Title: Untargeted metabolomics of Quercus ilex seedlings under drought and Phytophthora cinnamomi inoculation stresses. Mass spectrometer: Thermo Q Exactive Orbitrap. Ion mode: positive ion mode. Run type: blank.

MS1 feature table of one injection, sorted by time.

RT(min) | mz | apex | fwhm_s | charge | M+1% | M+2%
12.92 | 243.1062 | 3.5e5 | 4 | - | - | -
12.92 | 305.1567 | 4.3e5 | 14 | - | - | -
12.92 | 148.9738 | 3.5e5 | 7 | - | - | -
12.93 | 185.0057 | 1.9e6 | 76 | - | - | -
12.93 | 217.1042 | 1.4e6 | 142 | - | - | -
12.93 | 104.1068 | 3.8e5 | 5 | - | - | -
12.93 | 241.1042 | 3.8e5 | 7 | - | - | -
12.93 | 267.1200 | 3.7e5 | 8 | - | - | -
12.93 | 301.1590 | 3.3e5 | 6 | - | - | -
12.93 | 347.1332 | 3.3e5 | 2 | - | - | -
12.93 | 140.0761 | 3.1e5 | 3 | - | - | -
12.93 | 199.1302 | 1.8e6 | 73 | - | - | -
12.93 | 269.0968 | 1.5e6 | 100 | - | - | -
12.93 | 368.8917 | 1.3e6 | 49 | - | - | -
12.93 | 162.0298 | 8.4e5 | 54 | - | - | -
12.93 | 160.0453 | 6.9e5 | 40 | - | - | -
12.93 | 219.1076 | 3.5e5 | 4 | - | - | -
12.93 | 187.0813 | 3.2e5 | 3 | - | - | -
12.94 | 186.1178 | 7.1e5 | 45 | - | - | -
12.94 | 269.2082 | 4.9e5 | 16 | - | - | -
12.94 | 130.0554 | 3.9e5 | 13 | - | - | -
12.94 | 167.0312 | 3.8e5 | 6 | - | - | -
12.94 | 231.0111 | 3.7e5 | 4 | - | - | -
12.94 | 281.1721 | 3.4e5 | 10 | - | - | -
12.94 | 226.9001 | 1.8e6 | 73 | - | - | -
12.94 | 141.0884 | 1.7e6 | 82 | - | - | -
12.94 | 202.9457 | 4.1e5 | 12 | - | - | -
12.94 | 128.1431 | 4.0e5 | 4 | - | - | -
12.94 | 120.1016 | 3.8e5 | 9 | - | - | -
12.94 | 764.8331 | 3.5e5 | 2 | - | - | -
12.94 | 140.9615 | 3.2e5 | 3 | - | - | -
12.94 | 352.1023 | 3.0e5 | 2 | - | - | -
12.95 | 87.0829 | 5.0e5 | 3 | - | - | -
12.95 | 134.0809 | 4.4e5 | 25 | - | - | -
12.95 | 156.0264 | 4.3e5 | 14 | - | - | -
12.95 | 510.8329 | 4.1e5 | 4 | - | - | -
12.95 | 83.0101 | 3.5e5 | 5 | - | - | -
12.96 | 120.0559 | 9.1e5 | 59 | - | - | -
12.96 | 87.0289 | 6.9e5 | 59 | - | - | -
12.96 | 588.8185 | 4.5e5 | 12 | - | - | -
12.96 | 141.0023 | 3.7e5 | 7 | - | - | -
12.96 | 169.0831 | 1.3e6 | 96 | - | - | -
12.96 | 241.1770 | 7.1e5 | 55 | - | - | -
12.96 | 171.1488 | 4.0e5 | 8 | - | - | -
12.98 | 133.0291 | 1.2e6 | 15 | - | - | -
12.98 | 133.0412 | 5.9e5 | 8 | - | - | -
12.98 | 233.1468 | 5.8e5 | 55 | - | - | -
12.98 | 87.0775 | 4.6e5 | 4 | - | - | -
12.98 | 284.9863 | 4.0e5 | 5 | - | - | -
12.98 | 262.9066 | 1.5e6 | 48 | - | - | -
12.98 | 255.1561 | 1.0e6 | 127 | - | - | -
12.98 | 138.0665 | 7.1e5 | 49 | - | - | -
12.98 | 233.0867 | 6.3e5 | 37 | - | - | -
12.98 | 139.0634 | 6.0e5 | 20 | - | - | -
12.98 | 353.2656 | 5.3e5 | 19 | - | - | -
12.98 | 522.5963 | 4.3e5 | 3 | - | - | -
12.98 | 550.6277 | 4.1e5 | 3 | - | - | -
12.98 | 122.0809 | 3.6e5 | 5 | - | - | -
12.98 | 231.0835 | 3.3e5 | 2 | - | - | -
12.99 | 171.0988 | 1.8e6 | 88 | - | - | -
12.99 | 193.0555 | 1.2e6 | 61 | - | - | -
12.99 | 107.0368 | 8.0e5 | 4 | - | - | -
12.99 | 174.0815 | 4.9e5 | 9 | - | - | -
12.99 | 408.8803 | 4.7e5 | 5 | - | - | -
12.99 | 504.8156 | 4.4e5 | 9 | - | - | -
12.99 | 267.1563 | 4.3e5 | 4 | - | - | -
12.99 | 153.9482 | 4.2e5 | 4 | - | - | -
12.99 | 140.9954 | 3.3e5 | 3 | - | - | -
13.00 | 130.9650 | 6.8e5 | 20 | - | - | -
13.00 | 120.0195 | 5.9e5 | 45 | - | - | -
13.00 | 347.1333 | 3.2e5 | 2 | - | - | -
13.00 | 84.0806 | 4.6e5 | 8 | - | - | -
13.01 | 340.8929 | 1.4e6 | 52 | - | - | -
13.01 | 356.8578 | 1.3e6 | 31 | - | - | -
13.01 | 199.0937 | 8.3e5 | 111 | - | - | -
13.01 | 201.0216 | 7.0e5 | 40 | - | - | -
13.01 | 236.9828 | 5.5e5 | 44 | - | - | -
13.01 | 311.2553 | 4.3e5 | 9 | - | - | -
13.01 | 118.0859 | 3.9e5 | 3 | - | - | -
13.01 | 554.8539 | 1.0e6 | 104 | - | - | -
13.01 | 492.8328 | 8.1e5 | 32 | - | - | -
13.01 | 74.0680 | 4.1e5 | 3 | - | - | -
13.02 | 121.0526 | 1.2e6 | 45 | - | - | -
13.02 | 128.0554 | 5.7e5 | 50 | - | - | -
13.02 | 136.0731 | 4.6e5 | 19 | - | - | -
13.02 | 180.9036 | 3.3e5 | 3 | - | - | -
13.02 | 233.0477 | 9.8e5 | 32 | - | - | -
13.02 | 129.0030 | 6.4e5 | 49 | - | - | -
13.02 | 201.0606 | 4.5e5 | 3 | - | - | -
13.02 | 222.9290 | 3.8e5 | 3 | - | - | -
13.02 | 647.5688 | 3.7e5 | 2 | - | - | -
13.02 | 127.0388 | 3.1e5 | 2 | - | - | -
13.03 | 247.1022 | 1.0e6 | 46 | - | - | -
13.03 | 107.0369 | 8.9e5 | 7 | - | - | -
13.03 | 256.8894 | 5.8e5 | 33 | - | - | -
13.03 | 114.0398 | 5.6e5 | 39 | - | - | -
13.03 | 285.1670 | 4.2e5 | 7 | - | - | -
13.03 | 156.0709 | 1.1e6 | 48 | - | - | -
13.03 | 160.9897 | 4.3e5 | 3 | - | - | -
13.03 | 150.0265 | 3.5e5 | 3 | - | - | -
13.04 | 338.2318 | 1.4e6 | 91 | - | - | -
13.04 | 320.8967 | 1.0e6 | 12 | - | - | -
13.04 | 130.9647 | 9.7e5 | 3 | - | - | -
13.04 | 548.8370 | 7.5e5 | 7 | - | - | -
13.04 | 382.9180 | 5.3e5 | 5 | - | - | -
13.04 | 418.8792 | 1.8e6 | 98 | - | - | -
13.04 | 486.8665 | 1.5e6 | 95 | - | - | -
13.04 | 591.4951 | 1.2e6 | 3 | - | - | -
13.04 | 480.8497 | 9.4e5 | 7 | - | - | -
13.04 | 154.0083 | 6.9e5 | 15 | - | - | -
13.04 | 170.9573 | 5.7e5 | 34 | - | - | -
13.05 | 203.1131 | 1.6e6 | 84 | - | - | -
13.05 | 147.0501 | 9.2e5 | 61 | - | - | -
13.05 | 123.0801 | 7.7e5 | 83 | - | - | -
13.05 | 262.9922 | 7.3e5 | 8 | - | - | -
13.05 | 229.1407 | 5.1e5 | 8 | - | - | -
13.05 | 610.8074 | 4.1e5 | 2 | - | - | -
13.05 | 106.0403 | 1.0e6 | 66 | - | - | -
13.05 | 80.0493 | 7.0e5 | 57 | - | - | -
13.05 | 184.1022 | 5.6e5 | 58 | - | - | -
13.05 | 198.9849 | 5.6e5 | 31 | - | - | -
13.05 | 143.0677 | 5.2e5 | 77 | - | - | -
13.05 | 616.8245 | 5.0e5 | 4 | - | - | -
13.05 | 273.1669 | 4.0e5 | 11 | - | - | -
13.06 | 412.8623 | 1.0e6 | 7 | - | - | -
13.06 | 193.0832 | 6.8e5 | 99 | - | - | -
13.06 | 304.8949 | 5.5e5 | 19 | - | - | -
13.06 | 119.9818 | 9.9e5 | 5 | - | - | -
13.06 | 264.9541 | 8.8e5 | 9 | - | - | -
13.06 | 230.9658 | 7.9e5 | 8 | - | - | -
13.06 | 180.9996 | 7.2e5 | 15 | - | - | -
13.06 | 232.9279 | 6.4e5 | 7 | - | - | -
13.06 | 245.0692 | 5.0e5 | 7 | - | - | -
13.07 | 110.0085 | 1.7e6 | 73 | - | - | -
13.07 | 171.0331 | 1.7e6 | 22 | - | - | -
13.07 | 201.1174 | 1.3e6 | 30 | - | - | -
13.07 | 216.9791 | 9.3e5 | 57 | - | - | -
13.07 | 71.9880 | 9.0e5 | 14 | - | - | -
13.07 | 175.0252 | 8.7e5 | 34 | - | - | -
13.07 | 247.9467 | 7.2e5 | 7 | - | - | -
13.07 | 513.3700 | 5.4e5 | 8 | - | - | -
13.07 | 554.8033 | 5.2e5 | 3 | - | - | -
13.07 | 196.9529 | 4.6e5 | 3 | - | - | -
13.07 | 486.8158 | 4.5e5 | 5 | - | - | -
13.07 | 209.0330 | 1.9e6 | 12 | - | - | -
13.07 | 186.0070 | 1.3e6 | 15 | - | - | -
13.07 | 424.8452 | 1.1e6 | 38 | - | - | -
13.07 | 174.0319 | 5.7e5 | 17 | - | - | -
13.07 | 418.8282 | 4.8e5 | 6 | - | - | -
13.08 | 153.0428 | 1.2e6 | 61 | - | - | -
13.08 | 344.8750 | 8.2e5 | 7 | - | - | -
13.08 | 334.8758 | 7.5e5 | 17 | - | - | -
13.08 | 379.2297 | 6.7e5 | 53 | - | - | -
13.08 | 104.9631 | 4.1e5 | 4 | - | - | -
13.09 | 249.1006 | 1.5e6 | 13 | - | - | -
13.09 | 249.0643 | 1.4e6 | 8 | - | - | -
13.09 | 617.5109 | 1.1e6 | 4 | - | - | -
13.09 | 161.9856 | 6.0e5 | 16 | - | - | -
13.09 | 352.1023 | 5.7e5 | 11 | - | - | -
13.09 | 376.9011 | 1.5e6 | 7 | - | - | -
13.09 | 172.0323 | 1.3e6 | 28 | - | - | -
13.09 | 189.0431 | 1.0e6 | 10 | - | - | -
13.09 | 204.9762 | 1.0e6 | 13 | - | - | -
13.09 | 170.0960 | 9.7e5 | 41 | - | - | -
13.09 | 132.9026 | 9.0e5 | 13 | - | - | -
13.09 | 86.9549 | 8.1e5 | 11 | - | - | -
13.09 | 633.4847 | 7.3e5 | 2 | - | - | -
13.09 | 233.0694 | 6.6e5 | 9 | - | - | -
13.09 | 250.9363 | 6.0e5 | 9 | - | - | -
13.09 | 102.0114 | 5.8e5 | 42 | - | - | -
13.09 | 382.8674 | 5.6e5 | 11 | - | - | -
13.09 | 444.8885 | 5.3e5 | 5 | - | - | -
13.09 | 146.9963 | 4.4e5 | 8 | - | - | -
13.09 | 309.2033 | 4.2e5 | 4 | - | - | -
13.10 | 330.9409 | 1.7e6 | 11 | - | - | -
13.10 | 157.0017 | 1.5e6 | 14 | - | - | -
13.10 | 136.0355 | 1.0e6 | 50 | - | - | -
13.10 | 174.0284 | 1.0e6 | 17 | - | - | -
13.10 | 266.8884 | 1.0e6 | 11 | - | - | -
13.10 | 136.0041 | 7.7e5 | 13 | - | - | -
13.10 | 200.9608 | 7.0e5 | 7 | - | - | -
13.10 | 194.9796 | 4.7e5 | 2 | - | - | -
13.10 | 366.9020 | 4.3e5 | 4 | - | - | -
13.10 | 314.9308 | 1.9e6 | 12 | - | - | -
13.10 | 363.1108 | 1.7e6 | 10 | 1 | 25 | -
13.10 | 265.0227 | 1.1e6 | 14 | - | - | -
13.10 | 155.0007 | 8.9e5 | 13 | - | - | -
13.10 | 167.9877 | 7.3e5 | 17 | - | - | -
13.10 | 399.2413 | 5.7e5 | 10 | - | - | -
13.10 | 100.9578 | 4.9e5 | 3 | - | - | -
13.10 | 294.9196 | 4.6e5 | 10 | - | - | -
13.10 | 239.0886 | 4.0e5 | 2 | - | - | -
13.11 | 118.9635 | 1.7e6 | 15 | - | - | -
13.11 | 112.0069 | 1.6e6 | 13 | - | - | -
13.11 | 132.1017 | 1.3e6 | 19 | - | - | -
13.11 | 255.9438 | 7.4e5 | 7 | - | - | -
13.11 | 207.0172 | 4.9e5 | 6 | - | - | -
13.11 | 136.9538 | 1.8e6 | 13 | - | - | -
13.11 | 346.9570 | 1.8e6 | 14 | - | - | -
13.11 | 106.9994 | 9.8e5 | 13 | - | - | -
